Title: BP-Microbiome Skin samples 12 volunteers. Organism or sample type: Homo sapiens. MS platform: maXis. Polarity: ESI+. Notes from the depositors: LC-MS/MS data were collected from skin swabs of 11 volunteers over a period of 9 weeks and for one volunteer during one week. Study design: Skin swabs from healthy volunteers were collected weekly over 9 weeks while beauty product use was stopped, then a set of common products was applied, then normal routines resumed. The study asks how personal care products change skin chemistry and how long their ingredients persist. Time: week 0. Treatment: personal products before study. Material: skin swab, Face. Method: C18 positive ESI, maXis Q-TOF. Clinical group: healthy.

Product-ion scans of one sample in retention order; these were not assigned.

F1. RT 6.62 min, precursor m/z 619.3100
87.0450:6 131.8226:9 133.0923:6 177.1113:10 243.9350:6 275.1030:6 283.1199:7 309.1326:6 339.1633:6 365.2250:6 491.2902:6 499.3588:14 527.2359:8 570.3697:9 598.2866:6 599.4298:6 608.9322:6 619.3090:100

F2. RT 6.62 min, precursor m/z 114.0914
113.0747:19 113.1677:4 114.0908:100 114.2892:5

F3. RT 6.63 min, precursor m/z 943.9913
207.0634:37 247.1997:34 353.1729:35 398.3814:33 467.2347:37 468.7097:33 507.9120:29 543.2958:34 569.2690:29 575.2816:41 575.3130:30 576.3434:30 659.3945:30 687.8420:30 776.8666:40 941.1609:33 941.6306:29 943.9998:100

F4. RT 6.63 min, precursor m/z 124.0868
123.0890:12 123.9685:14 124.0349:15 124.0857:100

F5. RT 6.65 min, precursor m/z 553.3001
172.0987:7 177.1131:7 213.7590:9 228.1355:7 240.1343:11 243.1131:12 266.1819:7 287.1482:8 291.2115:9 305.7865:9 325.2402:7 420.0059:8 447.8967:7 473.3428:100 474.3466:24 475.3478:11 531.2790:9 551.3509:20

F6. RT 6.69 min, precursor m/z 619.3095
133.0863:4 233.0771:4 265.0965:4 301.2668:6 314.2461:4 337.8505:4 348.2812:5 407.1745:4 428.1070:4 499.3582:12 500.3658:5 515.3472:4 539.4189:6 577.1935:5 609.4356:4 617.2227:4 617.4153:4 619.3103:100

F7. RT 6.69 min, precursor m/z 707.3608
102.0664:5 115.1089:5 239.0788:4 243.1224:4 267.0616:4 299.1451:4 311.1527:4 341.2278:4 359.2172:4 395.1826:5 408.2784:4 448.1996:4 587.4089:9 588.4142:6 605.4293:6 627.4832:4 676.7356:4 707.3638:100

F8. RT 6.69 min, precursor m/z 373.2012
101.0627:32 169.2032:36 175.1476:33 185.0197:26 187.1158:29 217.1613:27 261.2175:35 263.2355:39 268.2584:26 283.2911:32 313.2109:30 323.6969:33 325.2008:28 344.2160:43 355.2832:31 371.2080:26 371.2755:52 373.2004:100

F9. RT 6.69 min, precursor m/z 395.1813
97.1006:22 142.9439:28 149.0202:16 155.1067:17 225.0444:19 250.0962:18 266.9641:21 269.0665:20 271.1607:18 279.1105:18 297.0446:21 309.2766:41 350.1982:16 355.7180:22 356.0818:18 373.1699:19 383.0304:19 395.1856:100

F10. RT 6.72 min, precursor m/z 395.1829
133.0809:16 162.0682:17 176.0406:20 255.1262:20 271.1575:18 272.1962:20 296.1922:23 301.0668:17 302.1578:16 309.2735:50 323.3322:19 339.2185:16 354.1975:20 372.2336:19 377.3482:16 379.3163:19 389.9870:20 395.1834:100

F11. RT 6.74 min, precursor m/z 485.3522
89.0590:57 91.0764:40 133.0857:49 144.0751:38 166.0943:45 210.1155:39 254.1428:54 325.2383:47 333.1898:51 384.7287:61 393.2496:69 395.2260:93 395.7278:49 475.7818:41 476.8492:100 477.3423:49 479.3180:84 479.8162:40

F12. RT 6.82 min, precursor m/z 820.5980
87.0413:17 97.1033:17 133.0923:39 134.0895:14 169.1876:14 173.1171:17 177.1100:14 193.1182:18 251.0810:15 257.2450:16 332.1670:15 440.8104:16 575.7278:15 578.0483:14 693.4929:15 778.3853:15 803.5656:14 820.5919:100

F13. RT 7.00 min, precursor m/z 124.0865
123.0449:14 123.1091:22 124.0381:18 124.0864:100

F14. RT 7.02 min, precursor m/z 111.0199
79.0174:91 88.0244:100 90.9323:79 96.0075:41 97.0094:83 98.0066:77 99.0111:47 100.0162:76 100.0302:71 106.0141:96 109.0173:87

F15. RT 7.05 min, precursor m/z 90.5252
79.0209:45 88.0226:100

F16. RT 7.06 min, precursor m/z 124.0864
83.0597:15 102.0062:17 124.0851:100

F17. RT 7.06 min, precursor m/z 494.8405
133.0846:59 177.1112:93 188.1042:69 210.1183:38 221.1370:42 271.2644:39 276.1544:36 327.9202:45 345.7427:41 373.3235:49 392.7516:43 396.2339:39 406.2404:36 484.3654:43 486.3358:100 487.3329:37 492.8691:53 494.8391:38

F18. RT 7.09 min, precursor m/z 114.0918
85.5125:28 114.0908:100

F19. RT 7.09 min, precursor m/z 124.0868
123.0484:29 123.0892:33 123.8801:8 124.0359:32 124.0505:35 124.0861:100

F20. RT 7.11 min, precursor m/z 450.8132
89.0604:89 133.0855:53 136.0464:60 155.1018:48 155.1216:50 177.1154:46 187.0261:55 188.1015:49 213.1192:46 227.1997:93 289.1580:52 340.2037:91 351.2155:46 351.7028:100 425.2328:49 436.2109:49 442.2962:62 443.3085:50

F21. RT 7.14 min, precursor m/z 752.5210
133.0855:8 232.1160:7 253.1929:7 279.2200:7 303.2783:6 337.0981:7 358.8668:7 366.2477:6 400.2366:6 425.9708:7 512.2492:9 564.3375:6 717.0289:6 746.7405:7 748.2949:7 749.5761:9 750.9291:7 752.5182:100

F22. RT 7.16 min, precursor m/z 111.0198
95.0245:81 97.0270:76 106.0141:74 107.0174:100

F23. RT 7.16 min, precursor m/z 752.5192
89.0634:9 133.0832:7 161.1055:7 283.2539:8 316.8452:8 353.2068:7 373.3082:7 392.2593:7 397.1936:8 427.2124:10 427.2726:8 428.3416:7 493.3857:8 596.3728:8 711.3607:8 748.5618:8 750.3848:9 752.5195:100

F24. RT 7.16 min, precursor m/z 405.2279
129.0573:6 153.0931:5 158.1019:7 165.9915:6 166.0914:8 229.2027:6 237.0943:5 282.1443:5 296.1757:9 325.2729:100 326.2733:26 327.2798:7 363.9233:6 367.1425:6 393.6819:9 403.1412:6 403.2889:6 405.2309:14

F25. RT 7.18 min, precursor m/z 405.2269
129.0529:10 173.0781:8 247.8568:8 249.1980:10 266.0977:8 279.2069:9 286.2563:8 294.8083:8 311.1389:9 325.2709:100 325.3192:9 326.2732:30 327.2719:6 387.2439:9 387.3730:6 389.0494:7 403.2731:7 405.2264:15

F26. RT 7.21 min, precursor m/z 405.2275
125.0421:6 190.9998:7 226.1641:5 228.1205:7 229.0793:7 304.2866:6 321.1590:8 325.2716:100 326.1192:8 326.2745:16 327.2834:6 339.0977:7 357.3020:6 371.2294:5 387.1030:9 391.3425:7 403.2370:7 403.2809:8

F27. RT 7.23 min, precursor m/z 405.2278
83.0180:10 122.1053:14 170.9973:12 172.0570:13 215.1213:13 229.2177:14 257.1336:13 257.1878:13 267.1547:15 293.2130:10 325.2686:100 326.2694:10 346.2438:10 362.1809:10 363.1728:14 367.2409:10 383.1432:10 398.2943:19

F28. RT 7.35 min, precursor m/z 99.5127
80.9356:49 82.9348:48 97.0251:81 99.5119:100

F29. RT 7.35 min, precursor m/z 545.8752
99.0781:46 102.0684:49 133.0823:49 177.1105:55 241.2693:54 273.1707:45 274.1775:44 309.2702:48 310.1858:44 311.2475:44 448.1619:44 508.0021:62 523.2772:46 525.4850:46 539.4184:48 543.4862:47 543.8887:44 545.8741:100

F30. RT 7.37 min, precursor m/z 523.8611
91.0764:31 101.0587:31 102.0673:31 133.0851:68 157.1061:34 177.1119:53 232.1341:100 254.1391:31 298.1614:47 352.2555:29 382.3365:39 395.2218:35 403.2350:38 472.3322:30 512.8730:31 515.3433:60 515.8836:33 523.8615:58

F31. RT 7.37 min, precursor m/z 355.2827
85.1012:25 91.0574:21 95.0168:19 153.1669:24 204.8583:21 227.1248:25 267.0292:23 268.1967:23 278.9047:21 281.2435:20 295.2658:19 308.1131:28 309.2237:24 331.3309:27 337.2662:28 339.3504:21 353.2738:35 355.2786:100

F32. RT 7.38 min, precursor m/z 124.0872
107.9510:18 124.0867:100

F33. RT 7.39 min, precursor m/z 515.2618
133.0855:4 218.8196:4 229.9858:5 239.1503:10 275.0174:4 287.1617:5 293.1823:4 303.1884:4 395.3213:4 398.2812:5 415.7593:4 433.2928:4 435.3015:7 435.3694:7 437.3783:4 439.3053:4 477.2875:4 515.2621:100

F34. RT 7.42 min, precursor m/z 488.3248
89.0619:12 103.0105:12 133.0818:28 148.9257:11 177.1105:17 191.0219:13 196.1225:26 201.0155:11 255.1040:11 284.1882:11 286.2260:12 324.2587:12 381.1925:14 391.3418:100 391.3852:10 392.3363:46 408.3628:20 451.0155:10

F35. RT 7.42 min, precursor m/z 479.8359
82.0266:40 89.0617:43 133.0865:76 155.0940:40 155.1835:44 188.0988:40 264.1976:46 276.1570:50 308.2228:43 363.7186:43 373.2126:43 373.7194:42 441.2951:47 459.2769:50 469.3286:43 471.3171:63 471.8196:76 472.3149:100

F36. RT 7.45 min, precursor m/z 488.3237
89.0560:18 133.0843:30 135.1137:17 151.1058:20 177.1173:22 189.0598:22 212.0901:21 297.2368:20 326.1553:18 364.2081:18 391.3397:100 392.3472:31 408.3711:36 409.3814:21 413.3191:18 443.1933:20 450.1844:20 466.8487:18

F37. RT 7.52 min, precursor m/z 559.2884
84.9400:6 89.0587:9 102.0685:5 133.0874:12 177.1134:11 190.1109:7 196.1219:5 227.0919:5 239.0852:5 283.1738:7 313.2710:6 331.2044:5 439.3317:13 479.3389:5 479.3925:18 481.3976:6 481.4279:6 559.2856:100

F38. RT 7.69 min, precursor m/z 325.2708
143.0961:6 161.9518:13 197.0025:7 199.1708:9 220.1330:8 267.2793:5 279.2334:13 282.2310:6 283.3007:7 283.8062:4 285.2849:4 286.0645:6 303.2818:8 305.0152:10 306.8929:11 325.2699:100

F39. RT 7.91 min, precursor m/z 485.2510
89.0615:9 95.0885:6 133.0842:13 158.0894:7 186.0054:6 191.0274:8 195.1223:25 218.0205:7 385.2280:6 405.2925:7 405.3576:33 406.3589:12 407.3661:12 411.3208:7 423.3615:7 482.3668:8 483.2735:6 485.2504:100

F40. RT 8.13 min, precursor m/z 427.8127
85.1005:88 89.0578:67 90.9816:73 110.0910:65 135.0005:70 166.0889:74 254.1411:89 287.1719:78 287.6909:78 296.1855:100 297.1785:70 307.6737:80 392.2241:76 404.2598:85 417.2566:66 419.7984:88 422.2539:85 425.3575:71

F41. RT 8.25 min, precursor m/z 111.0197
87.9972:19 93.0582:56 97.0103:74 98.9614:63 99.0167:82 100.0142:51 100.9009:24 101.0127:38 102.9520:31 106.0120:72 109.0164:100

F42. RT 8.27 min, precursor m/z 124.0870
105.9538:6 124.0865:100

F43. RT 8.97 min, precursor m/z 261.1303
80.9481:12 106.0837:10 125.0821:16 142.1583:8 151.9294:13 173.1068:15 183.0861:14 191.0822:12 200.1286:15 203.0895:8 203.1122:10 206.0293:10 216.1225:11 216.1430:9 216.1664:15 229.1515:10 237.9030:26 261.1290:100

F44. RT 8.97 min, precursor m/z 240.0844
83.0851:40 87.0414:24 117.0945:25 123.9376:20 150.9728:28 158.0805:24 172.0981:82 173.8923:14 174.1782:19 177.1025:22 181.1545:25 198.1229:15 199.0922:25 200.1314:18 203.0640:12 240.0870:100

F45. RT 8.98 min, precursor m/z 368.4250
90.9778:2 145.9736:3 185.9268:2 208.9502:3 217.0794:2 227.1279:2 235.2584:2 278.7156:3 282.8427:2 301.1325:4 310.8970:2 329.2500:3 329.8960:2 334.7593:2 348.1924:2 353.3228:2 366.1386:2 368.4264:100

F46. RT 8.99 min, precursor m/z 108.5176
76.4342:36 99.5131:100 108.5156:72

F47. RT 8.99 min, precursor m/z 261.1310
87.0414:15 132.9664:13 183.0942:7 186.1161:13 200.1175:6 228.8959:15 243.0760:11 261.1298:100

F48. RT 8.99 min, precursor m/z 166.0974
84.9253:21 119.9534:18 124.0887:94 125.0733:22 125.0919:30 132.1516:20 148.0754:26 148.1165:25 157.0464:19 162.9832:21 166.1003:100

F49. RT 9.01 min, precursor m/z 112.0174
76.9338:64 86.9413:49 98.0056:94 98.9614:43 100.0098:100 100.8810:17 100.9549:74 100.9848:18 101.0048:64 106.0141:18 109.0194:77 110.0160:67

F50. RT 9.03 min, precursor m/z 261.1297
130.9249:8 143.9916:18 151.0510:9 162.0986:10 186.1193:12 190.0614:8 203.1377:8 217.2228:3 220.1449:9 261.1305:100

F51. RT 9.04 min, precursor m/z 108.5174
107.9716:88 108.0791:100 108.5114:83

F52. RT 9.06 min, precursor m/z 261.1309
80.9535:15 114.1405:14 186.1084:12 188.1805:4 221.1724:15 251.9103:15 261.1318:100

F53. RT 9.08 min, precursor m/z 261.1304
96.9252:7 107.9634:6 135.0004:9 142.8964:5 190.1355:5 193.0079:8 193.1378:5 202.1106:5 207.1351:7 209.8995:8 218.0851:7 224.8775:5 232.1252:8 236.1373:6 244.8645:5 246.1290:8 259.1138:6 261.1304:100

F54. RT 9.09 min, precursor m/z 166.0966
80.9468:16 107.0585:13 120.9658:16 124.0866:45 124.1191:22 125.0680:33 125.0911:14 126.0646:12 135.0582:18 135.1668:6 136.0488:16 136.9569:17 148.0923:21 150.0583:18 151.0926:13 166.0952:100

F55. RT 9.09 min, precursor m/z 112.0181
83.0615:41 88.0066:55 97.0079:100 99.9666:32 100.0148:86 106.0141:56 109.0175:58 109.9450:8 112.0203:37

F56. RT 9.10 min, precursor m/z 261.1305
107.9634:7 163.0364:24 213.1230:15 237.8847:16 246.0604:18 261.1317:100

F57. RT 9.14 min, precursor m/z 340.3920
114.0981:22 184.8873:12 197.0443:16 198.0949:14 244.8426:13 253.0316:15 256.1114:13 257.2133:15 257.2866:17 258.7523:8 261.7636:12 262.9969:7 274.8789:13 278.2045:5 301.1771:4 305.9742:12 321.3406:18 340.3894:100

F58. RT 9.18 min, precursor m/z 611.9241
89.0608:9 115.1095:22 131.0341:10 144.0847:11 173.1547:17 195.8018:9 214.1540:20 231.1946:10 232.2030:14 243.1725:17 301.7141:9 590.4069:15 600.4332:15 608.9446:17 609.4399:18 609.4929:9 609.9437:17 611.9254:100

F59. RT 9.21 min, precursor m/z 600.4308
115.0727:67 115.1116:73 173.1546:82 175.1307:100 214.1497:91 268.3041:70 269.7240:43 272.1979:50 283.2640:41 298.7500:43 330.7305:49 424.3368:43 446.3205:41 472.2372:44 499.3683:49 594.7089:47 598.6266:86 600.4367:42

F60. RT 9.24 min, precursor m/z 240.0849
87.0488:69 90.9759:43 106.9599:53 126.0646:12 133.0856:56 158.0812:89 172.0979:100 180.1074:41 188.1125:13 198.9746:37 199.0980:76 213.1144:50 221.0042:37 224.1359:28 240.0817:65

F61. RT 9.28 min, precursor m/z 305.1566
80.9477:24 107.9694:18 138.0665:25 138.9016:13 159.8740:18 169.1179:16 175.0346:24 184.9792:11 207.1237:8 235.8838:21 238.9037:19 247.1530:13 249.1352:22 280.0446:13 282.1443:20 290.0999:25 303.1538:14 305.1542:100

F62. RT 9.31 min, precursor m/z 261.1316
163.8980:5 170.0888:7 173.0964:12 203.0952:10 218.1262:11 220.0741:10 233.9034:7 242.8497:13 253.1139:5 261.1302:100

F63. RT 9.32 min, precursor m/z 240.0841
89.0578:20 114.0896:20 115.0833:18 158.0804:17 172.0962:100 173.0938:22 181.1385:12 223.1191:13 223.1993:11 224.1060:18 240.0862:32

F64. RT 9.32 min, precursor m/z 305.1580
111.9509:5 113.0558:38 150.1119:29 174.1074:33 185.8833:37 216.1811:25 239.0359:46 250.1214:31 262.1079:23 279.0109:18 281.9073:46 302.0921:43 305.1543:100

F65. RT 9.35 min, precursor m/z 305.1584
90.9721:23 104.9871:23 113.0585:22 195.0793:17 223.0984:17 232.1525:18 237.0057:25 238.9130:12 251.1223:13 259.1299:16 262.8907:22 265.1679:15 273.1483:12 282.0208:13 286.9058:11 287.9034:17 293.1995:18 305.1543:100

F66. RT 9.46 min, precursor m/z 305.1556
113.0557:9 114.0641:12 167.1100:23 189.0050:15 190.0011:5 199.1623:5 221.1754:18 234.8985:23 234.9198:11 240.1158:25 249.1319:15 253.7150:10 262.0113:14 270.1403:5 303.1398:19 305.1569:100

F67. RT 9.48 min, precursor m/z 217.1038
80.9477:11 86.0630:4 119.0883:9 132.9868:5 133.9307:5 136.1321:5 137.1290:3 148.9328:7 148.9813:3 151.9391:7 158.0782:8 172.0960:6 174.9581:11 175.1133:4 187.0994:3 189.1552:9 190.0860:5 217.1032:100

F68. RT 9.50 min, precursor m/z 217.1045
80.9463:11 115.1068:6 116.0685:7 124.0903:6 133.1612:3 133.9308:2 135.9259:4 148.9378:7 158.0786:12 161.1433:2 172.1013:6 174.9504:4 176.9544:7 177.1131:6 182.0144:5 182.1593:3 189.0351:6 217.1058:100

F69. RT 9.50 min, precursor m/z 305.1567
80.9517:14 90.9759:16 113.0579:22 128.0228:29 141.0914:21 147.0539:14 169.0507:20 195.1764:14 212.2300:19 219.1343:18 234.8925:15 236.2014:20 238.9160:14 240.0912:22 263.1936:26 302.3098:17 303.1607:15 305.1542:100

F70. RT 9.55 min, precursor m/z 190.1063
87.0447:21 130.0849:42 134.0643:18 148.0923:19 172.0831:17 190.1044:100

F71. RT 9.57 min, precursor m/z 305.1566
80.9499:18 113.0642:15 158.9603:19 167.1049:18 175.1397:16 178.9858:17 183.1318:22 184.8872:17 247.1029:19 248.1352:15 260.1579:20 263.0710:26 263.8938:14 282.0106:24 284.0406:16 285.2950:19 287.1481:18 305.1583:100

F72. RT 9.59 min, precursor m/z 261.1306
90.9796:9 130.8770:5 141.0748:11 168.0763:10 177.0865:9 178.0905:9 217.1641:9 243.1191:9 259.1168:10 261.1301:100

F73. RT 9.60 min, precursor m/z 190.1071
87.0451:27 119.0536:22 121.0400:22 124.0725:26 130.0852:54 134.0757:29 149.1075:23 165.9581:16 172.0829:22 174.1046:23 175.9851:18 190.1094:100

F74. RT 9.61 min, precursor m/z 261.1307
90.9797:9 159.9921:8 163.1151:9 186.1138:10 187.0941:14 200.1202:6 201.1141:10 203.0159:8 217.1261:5 218.1320:8 232.1070:9 243.1472:7 243.8886:8 245.1289:16 261.1298:100
